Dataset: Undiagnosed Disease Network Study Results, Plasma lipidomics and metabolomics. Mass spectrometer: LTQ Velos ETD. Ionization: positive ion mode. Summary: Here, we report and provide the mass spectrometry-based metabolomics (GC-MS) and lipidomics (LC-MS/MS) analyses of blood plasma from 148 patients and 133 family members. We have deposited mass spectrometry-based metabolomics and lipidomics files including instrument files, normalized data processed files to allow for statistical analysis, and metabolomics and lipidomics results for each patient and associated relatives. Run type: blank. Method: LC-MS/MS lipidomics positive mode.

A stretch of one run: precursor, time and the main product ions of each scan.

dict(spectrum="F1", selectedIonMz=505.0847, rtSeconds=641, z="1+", mz=[496.7990, 488.9482, 487.3107, 486.4529, 469.1391, 461.1897, 459.4145, 447.2901, 446.3267, 445.2911, 444.6782, 443.4067, 431.4021, 423.2166, 420.0547, 417.1138, 416.2397, 403.0240, 401.0057, 385.2754, 370.9532, 369.1342, 343.0884, 329.1387, 283.0457, 281.1944, 277.1867, 190.9023, 174.0379], intensity=[477, 1000, 162, 80, 13, 21, 13, 25, 21, 50, 19, 11, 31, 11, 21, 19, 23, 16, 42, 25, 23, 11, 13, 11, 48, 29, 12, 13, 10])

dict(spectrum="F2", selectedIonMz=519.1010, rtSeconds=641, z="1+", mz=[519.1018, 501.4839, 444.8882, 431.0309, 415.0364, 387.7187, 371.0628, 359.0284, 357.1465, 357.0110, 344.9760, 343.1500, 341.0159, 326.9649, 301.9742, 299.0611, 297.0451, 296.8626, 281.0511, 272.1212, 237.0790, 221.0846, 214.2016, 210.1032, 181.0709, 167.0542, 163.0603, 149.0447, 147.0650, 133.0860, 133.0483, 119.0006, 112.8895], intensity=[242, 32, 25, 268, 1000, 25, 40, 41, 39, 51, 489, 20, 81, 437, 22, 180, 412, 39, 295, 22, 105, 44, 21, 23, 139, 48, 938, 309, 101, 39, 28, 19, 23])

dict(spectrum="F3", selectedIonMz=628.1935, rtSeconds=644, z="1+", mz=[611.9713, 611.2877, 610.3669, 609.6559, 608.7484, 593.0601, 592.2283, 584.2204, 583.3983, 569.9677, 568.2545, 567.4188, 565.4328, 564.5620, 544.2314, 543.0193, 530.7380, 497.2544, 493.0988, 492.1465, 481.1443, 467.3925, 449.4890, 445.0189, 415.2501, 385.2567, 371.0332, 355.0574, 341.1491, 326.2962, 296.9837, 244.0107, 241.0386, 225.1279, 223.0347, 207.0724], intensity=[33, 360, 298, 112, 45, 390, 53, 37, 64, 63, 76, 28, 54, 53, 46, 190, 28, 34, 90, 51, 43, 61, 36, 501, 130, 57, 1000, 326, 48, 43, 38, 30, 70, 59, 429, 47])

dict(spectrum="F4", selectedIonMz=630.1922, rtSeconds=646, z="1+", mz=[613.3292, 612.4625, 611.5828, 595.0013, 593.8663, 592.7366, 585.5034, 573.1337, 572.2763, 571.3141, 569.7410, 556.0331, 545.8589, 544.9771, 517.2471, 514.0599, 494.8929, 494.0921, 447.0848, 445.1488, 415.2446, 398.9426, 396.2118, 395.1245, 377.2511, 373.1533, 372.2036, 370.9813, 357.1430, 355.2357, 327.1851, 237.1055, 225.1213, 224.0380, 223.1407, 181.1980], intensity=[322, 741, 398, 707, 201, 193, 281, 129, 136, 177, 181, 134, 500, 573, 212, 136, 235, 130, 507, 257, 173, 131, 150, 128, 208, 1000, 448, 325, 137, 270, 163, 133, 194, 139, 326, 131])

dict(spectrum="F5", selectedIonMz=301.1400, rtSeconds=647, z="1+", mz=[284.2514, 283.1177, 269.1495, 265.2307, 260.1215, 257.3239, 255.2821, 245.0611, 241.9969, 241.0686, 240.2254, 239.0388, 223.0743, 216.8783, 209.1353, 201.0698, 199.1085, 195.2032, 191.1318, 189.1602, 184.1469, 174.8532, 170.9864, 158.9717, 151.0041, 137.1407, 133.9400, 132.9359, 117.9990, 85.0726], intensity=[55, 139, 11, 10, 41, 15, 12, 87, 32, 62, 1000, 12, 11, 23, 22, 11, 18, 17, 21, 34, 12, 13, 46, 49, 16, 14, 11, 11, 10, 19])

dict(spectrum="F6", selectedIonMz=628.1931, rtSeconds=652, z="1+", mz=[610.4261, 581.7753, 546.9027, 537.6703, 523.0290, 446.6962, 395.0852, 377.9629, 354.1955, 328.8326, 304.0140, 294.8270, 244.1547, 140.9347, 133.0854, 116.9549, 102.0908], intensity=[484, 542, 405, 487, 403, 522, 445, 402, 522, 747, 442, 514, 940, 425, 1000, 402, 951])

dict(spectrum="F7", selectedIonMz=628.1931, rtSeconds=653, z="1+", mz=[619.4577, 611.3260, 610.4135, 609.3155, 600.5541, 597.8992, 593.1346, 592.2523, 591.3884, 579.1710, 571.5432, 570.0450, 568.0714, 564.7032, 543.9291, 542.9514, 537.0346, 530.2206, 491.9142, 467.2967, 444.9534, 429.0824, 415.2651, 385.1711, 371.0641, 354.9487, 328.6564, 326.2047, 296.9780, 296.0749, 281.0574, 244.0356, 241.0465, 224.8930, 223.0185, 206.9522], intensity=[43, 313, 245, 113, 27, 28, 198, 41, 37, 34, 33, 56, 66, 61, 132, 155, 35, 34, 31, 86, 267, 45, 131, 75, 1000, 280, 42, 42, 31, 30, 37, 38, 34, 71, 278, 82])

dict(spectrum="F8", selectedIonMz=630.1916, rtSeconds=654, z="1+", mz=[613.3255, 612.4653, 611.4720, 599.2397, 595.1115, 594.2573, 588.0932, 587.1952, 586.3099, 580.9885, 573.2145, 572.2032, 569.6949, 568.0870, 567.0493, 547.9553, 545.9058, 544.9427, 543.7005, 542.3391, 531.5699, 493.9276, 469.3398, 447.0345, 416.2140, 409.0169, 389.1623, 377.1950, 372.9941, 372.1193, 371.0207, 357.0078, 355.0335, 236.1701, 224.0351, 222.9326], intensity=[424, 1000, 406, 90, 759, 350, 109, 91, 144, 104, 86, 267, 150, 110, 229, 87, 209, 677, 113, 92, 89, 303, 96, 217, 130, 147, 86, 229, 326, 170, 425, 340, 94, 90, 92, 228])

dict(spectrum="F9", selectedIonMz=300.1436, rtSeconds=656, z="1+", mz=[283.0079, 282.0889, 270.0603, 265.1828, 264.0631, 258.8887, 258.0941, 254.1701, 250.1044, 246.2025, 244.2610, 242.2891, 239.8967, 235.9914, 226.0318, 216.1565, 199.1016, 195.0994, 184.1194, 175.1069, 170.1722, 168.1139, 164.9783, 152.1114, 137.9494, 132.0532, 125.0345, 121.1319, 114.0126, 112.9620, 108.0411, 106.1335, 98.1204, 97.1346], intensity=[1000, 452, 41, 106, 37, 70, 187, 73, 63, 78, 26, 12, 151, 40, 11, 33, 31, 18, 68, 38, 27, 147, 77, 14, 80, 34, 86, 75, 85, 46, 65, 14, 31, 41])

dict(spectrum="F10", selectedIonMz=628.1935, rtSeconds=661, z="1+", mz=[604.7613, 597.8856, 524.0411, 511.2309, 468.7260, 465.4783, 394.8734, 385.2687, 328.8338, 300.8331, 260.2578, 244.1545, 217.1563, 178.1701, 155.1196, 133.0858, 131.9597, 128.9537, 102.0909, 100.0821], intensity=[257, 282, 274, 248, 254, 293, 305, 624, 1000, 486, 285, 953, 298, 268, 290, 808, 299, 355, 505, 223])

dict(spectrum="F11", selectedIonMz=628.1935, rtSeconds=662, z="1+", mz=[619.1462, 612.0400, 611.3362, 610.4893, 609.4362, 593.0910, 592.0507, 583.7117, 579.1024, 569.4675, 568.0316, 566.9507, 546.9536, 543.8069, 542.9704, 541.9816, 531.0960, 520.8231, 514.1201, 507.0148, 492.8543, 479.1033, 467.3676, 445.0315, 415.1606, 370.9977, 354.9961, 326.1226, 311.1721, 300.8503, 297.0780, 244.0996, 243.1526, 225.0187, 222.9527, 201.9541], intensity=[51, 44, 315, 328, 126, 468, 72, 50, 90, 48, 93, 38, 42, 98, 235, 44, 63, 81, 45, 129, 102, 47, 62, 483, 219, 1000, 422, 38, 55, 41, 104, 44, 37, 66, 386, 40])

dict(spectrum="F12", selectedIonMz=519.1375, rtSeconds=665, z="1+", mz=[415.0356, 374.1102, 370.8951, 359.0299, 358.1642, 357.1487, 344.9767, 341.0182, 326.9653, 302.3269, 299.0611, 281.0507, 239.8067, 223.0643, 221.0833, 191.8752, 185.9617, 157.1264, 149.0446, 147.0657, 142.9199], intensity=[218, 38, 37, 88, 45, 46, 232, 97, 148, 42, 625, 1000, 46, 47, 139, 38, 38, 42, 588, 239, 37])

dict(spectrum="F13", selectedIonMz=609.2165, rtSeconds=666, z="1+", mz=[592.3060, 591.2660, 590.5907, 582.4339, 573.7172, 565.0154, 563.3768, 551.0987, 549.4499, 545.8972, 537.3617, 535.2246, 533.3595, 524.9445, 524.0588, 521.3527, 508.2530, 507.3117, 496.2620, 489.2969, 481.5527, 479.2526, 476.9467, 473.7159, 472.9565, 463.2758, 423.1332, 415.4795, 403.0719, 371.0536, 354.8381, 343.1745, 341.1906, 329.2028, 327.1477, 321.7088], intensity=[791, 1000, 245, 111, 191, 254, 246, 388, 755, 189, 149, 270, 124, 307, 286, 209, 178, 110, 117, 175, 129, 111, 146, 147, 426, 113, 119, 327, 122, 167, 158, 188, 124, 166, 152, 114])

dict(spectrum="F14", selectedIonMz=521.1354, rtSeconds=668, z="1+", mz=[504.9575, 503.4107, 502.4716, 461.2550, 423.1196, 417.0484, 357.1571, 300.9973, 299.9292, 299.0316, 283.0359, 281.9495, 280.9680, 223.0533], intensity=[1000, 80, 48, 13, 14, 28, 21, 57, 17, 47, 246, 92, 154, 14])

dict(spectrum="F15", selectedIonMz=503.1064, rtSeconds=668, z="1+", mz=[415.0366, 399.0048, 359.0283, 344.9763, 341.0174, 326.9655, 324.9846, 299.0614, 281.0510, 239.0950, 225.0432, 221.0842, 207.0315, 167.0555, 149.0448, 147.0655], intensity=[556, 24, 156, 363, 260, 315, 12, 615, 1000, 75, 18, 277, 10, 125, 985, 368])

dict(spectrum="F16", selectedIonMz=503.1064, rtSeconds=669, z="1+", mz=[486.2805, 485.4323, 414.9840, 358.9545, 340.9649, 298.9695, 281.8062, 281.0018, 239.0829, 221.0365], intensity=[11, 22, 322, 19, 119, 158, 10, 1000, 13, 135])

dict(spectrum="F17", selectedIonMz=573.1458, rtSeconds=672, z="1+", mz=[573.1466, 554.3474], intensity=[1000, 11])

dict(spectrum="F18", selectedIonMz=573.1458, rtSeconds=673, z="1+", mz=[565.1158, 564.0671, 563.2484, 558.4055, 556.2927, 555.3503, 554.5227, 537.2588, 524.0663, 523.1574, 515.2578, 514.5245, 513.2395, 512.5238, 491.1656, 487.9356, 443.2026, 437.3487, 436.5276, 426.1820, 401.0004, 383.0710, 350.9865, 335.2742, 329.2494, 313.1961], intensity=[256, 848, 133, 119, 558, 962, 383, 217, 1000, 138, 259, 114, 272, 185, 115, 442, 183, 132, 123, 104, 153, 135, 183, 125, 106, 108])

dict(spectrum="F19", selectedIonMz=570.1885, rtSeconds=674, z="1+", mz=[561.9316, 553.3935, 552.5070, 551.7333, 521.0668, 518.9239, 512.3065, 507.2372, 504.9292, 488.3532, 485.0751, 470.3606, 464.3625, 454.9522, 373.1371, 372.2131, 371.2322, 355.1693, 163.1752], intensity=[11, 142, 33, 16, 1000, 20, 16, 17, 41, 11, 35, 13, 11, 11, 238, 60, 118, 12, 10])

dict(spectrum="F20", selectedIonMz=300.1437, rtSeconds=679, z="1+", mz=[287.1759, 285.2747, 284.0723, 283.1583, 282.1581, 270.1288, 266.1075, 265.1941, 264.0999, 258.8863, 258.1386, 256.2087, 254.0541, 240.1039, 228.0949, 225.0926, 221.1803, 202.2014, 199.0110, 197.0423, 179.1217, 168.0998, 165.9538, 164.1675, 162.9664, 157.1153, 151.1703, 138.9911, 137.0390, 127.0002, 123.0162, 109.0547, 98.1012, 97.0854, 80.9794, 65.0673], intensity=[39, 87, 20, 1000, 629, 39, 70, 83, 49, 33, 49, 48, 82, 185, 119, 30, 43, 27, 54, 29, 80, 67, 26, 78, 21, 20, 38, 61, 32, 26, 72, 183, 22, 29, 69, 47])

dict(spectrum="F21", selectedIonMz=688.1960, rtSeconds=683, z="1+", mz=[678.7192, 671.5033, 670.5951, 669.3890, 653.1547, 652.4967, 651.7099, 650.9330, 630.4976, 629.5975, 628.5963, 627.5599, 614.7038, 613.1575, 603.9939, 602.8936, 590.8737, 566.9247, 503.1945, 448.9265, 445.0677, 430.1415, 429.0155, 372.2448, 371.0531, 356.8787, 355.0408, 353.3084, 341.0334, 315.1489, 297.1325, 283.1239, 281.0373, 222.9786, 208.8954, 206.9977], intensity=[17, 115, 149, 60, 49, 21, 16, 174, 23, 23, 20, 57, 23, 18, 21, 62, 19, 16, 164, 16, 306, 22, 1000, 16, 237, 17, 291, 14, 15, 16, 78, 19, 172, 106, 22, 41])

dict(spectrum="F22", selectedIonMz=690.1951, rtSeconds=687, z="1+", mz=[681.4276, 673.3440, 672.4676, 671.5173, 654.8582, 653.1017, 633.2256, 630.6298, 629.5809, 627.3786, 606.0414, 605.3332, 604.6465, 601.5206, 592.5250, 591.8151, 572.3588, 570.7790, 505.0726, 503.0869, 462.9790, 447.1429, 446.0335, 445.0105, 430.9846, 430.0397, 429.0579, 372.9810, 371.0271, 357.1008, 355.9377, 355.0766, 283.0533, 281.0323, 223.0317, 193.9620], intensity=[505, 705, 484, 431, 204, 625, 120, 382, 294, 169, 121, 611, 209, 198, 237, 169, 124, 132, 266, 292, 143, 346, 237, 306, 1000, 574, 614, 411, 209, 482, 307, 233, 152, 238, 283, 130])

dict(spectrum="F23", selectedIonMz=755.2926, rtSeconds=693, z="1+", mz=[746.5587, 738.5045, 737.5911, 736.6115, 720.2989, 718.8043, 711.5743, 710.7006, 697.3771, 695.3501, 679.4272, 671.2758, 670.6466, 669.8323, 667.4226, 665.3177, 641.8293, 635.9738, 635.0504, 624.6525, 619.1238, 615.2592, 493.3488, 477.4413, 435.4089, 430.9995, 420.0055, 419.0645, 418.1228, 417.0077, 383.2844, 358.0935, 309.3088, 306.7250, 287.0752, 269.1752], intensity=[129, 215, 459, 231, 222, 156, 130, 187, 412, 340, 160, 214, 121, 1000, 270, 170, 220, 100, 235, 105, 181, 99, 181, 155, 130, 152, 246, 294, 471, 162, 104, 114, 139, 114, 103, 167])

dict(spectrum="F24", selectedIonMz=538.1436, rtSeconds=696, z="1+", mz=[447.6768, 405.7405, 365.3159, 283.0435, 281.0486, 280.2532, 164.1149], intensity=[852, 784, 744, 989, 1000, 907, 708])

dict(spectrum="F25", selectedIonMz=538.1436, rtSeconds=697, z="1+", mz=[530.4019, 529.6536, 521.1741, 520.4970, 519.3887, 507.3419, 504.9695, 503.1513, 502.0580, 500.1454, 480.3062, 479.2397, 478.2112, 477.3517, 474.8840, 474.2156, 453.7991, 453.0055, 452.3393, 438.3066, 431.0544, 401.8628, 350.1569, 324.2983, 310.1212, 298.8706, 297.1069, 294.1816, 291.1450, 283.0604, 282.0125, 281.0345, 250.1330, 225.0632, 222.9266, 123.0050], intensity=[44, 123, 1000, 620, 133, 32, 152, 71, 71, 44, 38, 61, 162, 83, 58, 41, 119, 182, 37, 33, 72, 80, 36, 35, 37, 111, 36, 37, 33, 32, 57, 135, 33, 34, 41, 32])

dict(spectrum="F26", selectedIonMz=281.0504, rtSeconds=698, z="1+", mz=[271.9091, 267.0551, 265.0485, 263.2603, 253.2716, 249.2051, 245.2855, 235.1808, 223.1585, 218.2043, 209.2316, 207.1967, 206.1392, 205.1846, 193.1889, 183.0769, 179.2115, 172.8690, 169.2027, 168.1467, 165.1831, 156.9460, 153.0890, 151.0424, 131.0898, 125.0289, 123.1482, 105.0005, 99.0330, 83.1018], intensity=[42, 48, 71, 1000, 154, 31, 316, 68, 90, 26, 81, 462, 177, 200, 56, 136, 94, 22, 47, 15, 75, 17, 47, 134, 30, 52, 80, 56, 59, 15])

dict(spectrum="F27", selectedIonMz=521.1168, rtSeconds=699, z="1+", mz=[505.1686, 504.2228, 503.2421, 502.3821, 494.0728, 488.9894, 485.3966, 478.8125, 475.3938, 463.2927, 461.2380, 460.4691, 436.0312, 433.3982, 417.0317, 415.0536, 407.2831, 401.1225, 385.1535, 363.2144, 357.0551, 335.2521, 309.7920, 299.0912, 297.0460, 283.0561, 281.7693, 280.9892, 267.0730, 264.3089, 225.1245, 223.0582, 206.9527, 151.0259, 137.0811, 125.0350], intensity=[53, 257, 1000, 475, 17, 33, 52, 32, 21, 50, 88, 44, 80, 29, 23, 19, 23, 31, 36, 16, 107, 19, 30, 300, 374, 78, 29, 870, 27, 161, 42, 566, 86, 40, 25, 21])

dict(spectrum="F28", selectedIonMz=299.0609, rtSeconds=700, mz=[282.9686, 281.1762, 271.2847, 269.7318, 267.1193, 264.1556, 263.2298, 258.0921, 256.8642, 255.1502, 249.1937, 241.1921, 239.1142, 237.0724, 235.1367, 225.1661, 220.9629, 211.0176, 199.1471, 195.1465, 194.1927, 187.2118, 182.0234, 176.1866, 175.1337, 169.1339, 167.0266, 163.1533, 153.1121, 149.1828, 129.0048, 127.1449, 123.1495, 121.0173, 111.0937, 101.0737], intensity=[1000, 689, 53, 26, 73, 22, 84, 93, 57, 36, 19, 38, 133, 47, 18, 99, 50, 157, 129, 27, 31, 29, 20, 30, 20, 60, 31, 21, 57, 21, 42, 38, 76, 25, 65, 19])

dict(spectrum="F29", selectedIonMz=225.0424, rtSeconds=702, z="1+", mz=[211.0070, 209.0287, 182.8596, 166.9576, 159.8600, 113.1510, 107.8894, 105.0325, 101.0591], intensity=[176, 1000, 58, 212, 52, 54, 52, 79, 49])

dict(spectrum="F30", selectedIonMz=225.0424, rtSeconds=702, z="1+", mz=[225.0445, 211.0529, 208.9708, 207.1451, 205.1280, 197.1353, 189.1860, 184.0054, 183.0869, 182.1284, 179.0536, 167.0087, 166.0798, 165.0263, 161.0884, 142.9618, 139.0425, 125.0026, 124.0323, 123.1141, 121.0428, 119.0681, 107.0860], intensity=[26, 100, 1000, 345, 22, 24, 33, 12, 23, 14, 78, 21, 34, 18, 23, 11, 13, 16, 40, 62, 15, 15, 13])

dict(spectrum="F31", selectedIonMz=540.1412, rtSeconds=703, mz=[530.6600, 523.2230, 522.2327, 520.9184, 505.0550, 503.9691, 496.1574, 494.7854, 483.1987, 481.2719, 480.3110, 477.0721, 474.3449, 461.5077, 456.0055, 455.1777, 449.5009, 433.3320, 423.6501, 419.1827, 410.2191, 405.1681, 389.2698, 386.1714, 380.3442, 366.2639, 327.2088, 301.0853, 299.1255, 297.0094, 282.0971, 257.0112, 236.1360, 227.2028, 223.1565, 193.8806], intensity=[61, 1000, 365, 49, 49, 42, 45, 65, 31, 93, 73, 41, 27, 26, 27, 100, 24, 23, 44, 46, 22, 23, 34, 29, 106, 38, 63, 28, 75, 56, 32, 23, 35, 27, 23, 22])

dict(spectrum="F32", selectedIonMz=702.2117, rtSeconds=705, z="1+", mz=[640.7525, 535.6142, 450.2379, 429.0880, 415.0319, 371.1010, 359.0281, 355.0693, 341.0171, 299.0610, 298.9254, 297.0803, 285.0094, 281.0507, 266.9985, 227.1992, 225.0425, 223.0635, 207.0317, 167.0546, 149.0444, 147.0652, 133.0861], intensity=[13, 11, 13, 111, 18, 71, 232, 1000, 385, 177, 12, 44, 225, 272, 134, 15, 96, 293, 42, 15, 123, 28, 21])

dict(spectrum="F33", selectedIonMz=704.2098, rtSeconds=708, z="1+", mz=[687.0110, 668.9315, 667.8950, 653.2250, 652.4703, 521.0284, 520.0255, 519.1049, 505.0856, 465.0625, 463.9587, 447.0257, 446.0804, 445.0028, 430.9993, 430.0229, 428.9951, 428.3345, 372.9742, 371.9970, 370.9732, 357.0250, 356.0076, 355.0617, 315.1261, 299.0981, 298.0615, 297.0435, 283.0669, 282.0054, 281.0597, 225.0754, 224.0501, 222.9904, 208.9906, 206.8663], intensity=[64, 1000, 156, 53, 48, 92, 32, 51, 29, 22, 36, 833, 307, 450, 508, 221, 234, 33, 331, 99, 237, 176, 69, 207, 42, 65, 36, 95, 39, 40, 72, 146, 31, 151, 36, 42])

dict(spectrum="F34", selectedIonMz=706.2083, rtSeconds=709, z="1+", mz=[688.7681, 671.0832, 670.4175, 669.4076, 654.8643, 523.1703, 522.1210, 521.1715, 449.1088, 448.0671, 447.0961, 446.0613, 445.1518, 433.0738, 432.1131, 431.1405, 430.0914, 375.0755, 374.1622, 373.0963, 372.1812, 371.0689, 359.1093, 358.0699, 357.0916, 356.1215, 355.1714, 300.0542, 299.0280, 298.2930, 297.1669, 283.0155, 226.0393, 225.0281, 223.9480, 223.0121], intensity=[67, 1000, 332, 145, 57, 93, 54, 63, 657, 379, 774, 152, 131, 362, 227, 379, 158, 196, 165, 275, 165, 96, 127, 82, 171, 72, 123, 57, 56, 81, 62, 128, 89, 174, 66, 116])

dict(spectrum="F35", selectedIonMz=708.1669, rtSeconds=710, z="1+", mz=[672.9579, 449.1665], intensity=[1000, 455])

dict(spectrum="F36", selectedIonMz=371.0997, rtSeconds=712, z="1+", mz=[355.0695, 339.0375, 324.9709, 299.0605, 285.0094, 281.0510, 268.9770, 266.9987, 223.0627, 149.0447, 91.0567], intensity=[957, 38, 11, 65, 1000, 108, 35, 638, 13, 63, 12])

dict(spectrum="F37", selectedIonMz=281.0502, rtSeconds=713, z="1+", mz=[276.9254, 267.0351, 266.1078, 265.0077, 263.0913, 255.0573, 253.2440, 224.9466, 223.1030, 207.1106, 206.1204, 193.0209, 151.0497, 150.1878, 123.0188, 113.1039, 105.0873, 97.0180], intensity=[159, 283, 70, 236, 1000, 326, 31, 56, 285, 282, 413, 73, 42, 106, 180, 57, 201, 91])

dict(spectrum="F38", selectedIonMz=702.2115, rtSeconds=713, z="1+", mz=[690.2446, 675.6862, 576.7205, 486.3083, 438.7746, 429.0942, 359.0283, 355.0693, 341.0168, 316.2673, 299.0593, 285.0087, 281.0508, 267.0001, 257.0385, 248.9801, 225.0416, 223.0633, 217.1234, 151.0557, 149.0437, 143.9711], intensity=[33, 35, 44, 36, 39, 105, 248, 1000, 399, 32, 129, 176, 236, 87, 34, 60, 55, 294, 37, 39, 87, 33])

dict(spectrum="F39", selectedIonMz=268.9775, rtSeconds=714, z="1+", mz=[268.9787, 196.6708, 185.6020, 99.0771], intensity=[1000, 11, 11, 11])

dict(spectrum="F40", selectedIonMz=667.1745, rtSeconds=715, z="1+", mz=[661.0698, 659.2232, 650.7885, 649.7042, 639.3233, 625.7264, 611.2583, 607.3617, 606.3395, 604.8739, 590.4972, 583.2519, 577.2164, 568.4657, 555.6580, 523.1093, 520.0450, 495.5010, 485.8907, 479.0918, 475.1904, 445.1630, 428.8947, 415.4021, 397.0572, 361.1862, 359.1743, 354.9765, 350.9807, 340.9369, 334.6661, 306.8012, 273.7694, 252.2391, 209.1835, 196.9567], intensity=[32, 45, 333, 22, 31, 15, 23, 34, 70, 23, 33, 74, 102, 82, 45, 23, 78, 41, 84, 37, 60, 175, 1000, 52, 65, 45, 33, 226, 32, 86, 30, 45, 48, 77, 17, 41])
